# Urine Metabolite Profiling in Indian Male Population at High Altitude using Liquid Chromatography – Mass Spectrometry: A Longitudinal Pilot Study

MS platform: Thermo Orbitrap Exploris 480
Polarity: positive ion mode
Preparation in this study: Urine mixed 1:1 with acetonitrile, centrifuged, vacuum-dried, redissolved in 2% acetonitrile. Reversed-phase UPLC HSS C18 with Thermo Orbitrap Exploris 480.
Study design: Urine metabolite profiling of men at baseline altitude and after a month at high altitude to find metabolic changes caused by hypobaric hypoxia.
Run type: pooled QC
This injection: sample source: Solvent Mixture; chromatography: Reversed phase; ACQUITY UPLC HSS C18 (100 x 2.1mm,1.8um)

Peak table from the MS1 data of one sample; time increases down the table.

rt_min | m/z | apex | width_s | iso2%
5.28 | 436.208 | 3.6e6 | 5 | -
5.28 | 416.148 | 2.8e6 | 7 | -
5.28 | 266.150 | 2.2e6 | 3 | -
5.30 | 115.075 | 1.6e7 | 4 | -
5.30 | 185.081 | 3.4e6 | 4 | -
5.30 | 390.195 | 2.2e6 | 5 | -
5.32 | 591.422 | 7.1e6 | 3 | -
5.32 | 217.107 | 4.2e6 | 4 | -
5.32 | 287.106 | 3.4e6 | 6 | -
5.32 | 385.730 | 3.0e6 | 4 | -
5.32 | 487.229 | 2.4e6 | 3 | -
5.32 | 318.101 | 2.3e6 | 6 | -
5.32 | 181.097 | 2.2e6 | 7 | -
5.33 | 316.212 | 1.9e7 | 4 | -
5.33 | 427.158 | 1.8e7 | 4 | -
5.33 | 481.209 | 7.0e6 | 5 | -
5.33 | 241.107 | 5.7e6 | 4 | -
5.33 | 344.207 | 4.8e6 | 6 | -
5.33 | 147.044 | 4.4e6 | 5 | -
5.33 | 223.097 | 2.3e6 | 4 | -
5.33 | 260.059 | 2.1e6 | 4 | -
5.35 | 372.187 | 2.0e7 | 4 | -
5.35 | 304.212 | 1.0e7 | 10 | -
5.35 | 245.092 | 1.0e7 | 5 | -
5.35 | 203.082 | 7.3e6 | 5 | -
5.35 | 157.076 | 6.7e6 | 5 | -
5.35 | 221.092 | 6.5e6 | 5 | -
5.35 | 144.081 | 5.1e6 | 5 | -
5.35 | 377.142 | 4.8e6 | 4 | -
5.35 | 175.087 | 4.2e6 | 5 | -
5.35 | 289.140 | 4.0e6 | 4 | -
5.35 | 342.192 | 3.9e6 | 5 | -
5.35 | 402.140 | 3.8e6 | 5 | -
5.35 | 400.219 | 3.7e6 | 4 | -
5.35 | 316.122 | 3.2e6 | 5 | -
5.35 | 290.197 | 3.0e6 | 5 | -
5.35 | 396.187 | 2.7e6 | 5 | -
5.35 | 434.233 | 2.7e6 | 6 | -
5.35 | 225.062 | 2.1e6 | 4 | -
5.35 | 347.171 | 2.1e6 | 8 | -
